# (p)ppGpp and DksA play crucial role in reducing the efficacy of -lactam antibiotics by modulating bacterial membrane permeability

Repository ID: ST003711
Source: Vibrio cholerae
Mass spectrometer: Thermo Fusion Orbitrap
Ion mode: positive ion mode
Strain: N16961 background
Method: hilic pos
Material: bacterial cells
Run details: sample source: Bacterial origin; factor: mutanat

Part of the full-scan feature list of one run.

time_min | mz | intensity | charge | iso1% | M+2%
2.32 | 102.1278 | 1.8e4 | - | - | -
2.32 | 527.5559 | 1.1e4 | - | - | -
2.32 | 727.5259 | 9.6e3 | - | - | -
2.32 | 482.0220 | 7.8e3 | - | - | -
2.35 | 739.9876 | 7.2e4 | - | - | -
2.35 | 730.9991 | 9.9e3 | - | - | -
2.35 | 990.5461 | 5.9e3 | - | - | -
2.38 | 102.0551 | 1.9e4 | - | - | -
2.38 | 316.2232 | 1.7e4 | - | - | -
2.38 | 736.9896 | 1.5e4 | - | - | -
2.38 | 173.0921 | 1.3e4 | - | - | -
2.38 | 84.0445 | 1.0e4 | - | - | -
2.38 | 724.0136 | 7.1e3 | - | - | -
2.38 | 617.5253 | 7.1e3 | - | - | -
2.41 | 758.9199 | 6.4e4 | - | - | -
2.41 | 258.1085 | 3.5e4 | - | - | -
2.41 | 360.2016 | 3.5e4 | - | - | -
2.41 | 398.1308 | 2.2e4 | - | - | -
2.41 | 327.1068 | 2.2e4 | - | - | -
2.41 | 732.9960 | 1.9e4 | - | - | -
2.41 | 574.9869 | 1.5e4 | - | - | -
2.41 | 252.1092 | 1.4e4 | - | - | -
2.41 | 297.2173 | 1.3e4 | - | - | -
2.41 | 143.0816 | 1.1e4 | - | - | -
2.41 | 748.9343 | 1.1e4 | - | - | -
2.41 | 502.2435 | 6.9e3 | - | - | -
2.41 | 132.1020 | 6.9e3 | - | - | -
2.41 | 685.2034 | 5.4e3 | - | - | -
2.44 | 282.1197 | 8.7e4 | 1 | 12 | -
2.44 | 290.2690 | 8.2e4 | 1 | 19 | -
2.44 | 302.2075 | 6.0e4 | 1 | 16 | -
2.44 | 775.8550 | 5.8e4 | - | - | -
2.44 | 777.8522 | 5.3e4 | - | - | -
2.44 | 773.8578 | 4.6e4 | - | - | -
2.44 | 798.7815 | 3.8e4 | - | - | -
2.44 | 760.9160 | 2.9e4 | - | - | -
2.44 | 125.0364 | 1.9e4 | - | - | -
2.44 | 318.7195 | 1.6e4 | - | - | -
2.44 | 150.0774 | 1.5e4 | - | - | -
2.44 | 199.1077 | 1.3e4 | - | - | -
